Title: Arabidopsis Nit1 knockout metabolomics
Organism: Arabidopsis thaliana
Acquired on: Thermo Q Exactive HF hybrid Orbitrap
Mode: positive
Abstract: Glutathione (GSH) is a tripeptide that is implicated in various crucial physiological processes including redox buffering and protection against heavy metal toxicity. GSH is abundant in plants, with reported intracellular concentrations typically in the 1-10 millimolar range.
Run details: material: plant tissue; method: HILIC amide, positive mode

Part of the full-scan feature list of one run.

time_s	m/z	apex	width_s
359	99.7805	9.0e5	3
360	131.0685	2.2e6	1
360	448.2024	1.7e6	2
360	528.1803	8.4e5	3
360	377.1459	2.0e6	3
361	485.1658	5.9e6	3
361	483.1220	3.2e6	2
361	449.0686	2.6e6	2
361	351.1014	2.2e6	2
361	470.1450	2.1e6	3
361	189.0483	1.6e6	3
361	498.1698	1.6e6	2
361	350.0936	1.6e6	2
361	418.1917	1.5e6	2
361	174.0374	1.3e6	2
361	321.1444	1.1e6	5
361	401.2397	9.8e5	2
361	117.0574	9.0e5	3
361	92.2759	8.1e5	2
361	355.1868	4.8e6	2
361	498.0929	3.2e6	2
361	418.1361	1.2e6	2
362	148.0250	5.3e6	3
362	90.0915	2.3e6	4
362	328.0886	1.2e6	3
362	158.0813	4.4e6	6
363	387.1399	1.7e6	2
363	279.1342	6.5e6	4
363	141.0869	2.2e6	3
363	388.1242	1.5e6	3
363	234.0987	1.4e6	2
363	407.0678	1.0e6	5
363	703.1489	8.4e5	4
363	635.2715	8.4e5	2
363	408.0699	8.1e5	2
364	379.0430	6.5e6	4
364	507.1479	5.7e6	3
364	502.1924	4.2e6	3
364	104.1071	3.9e6	4
364	367.1691	2.1e6	3
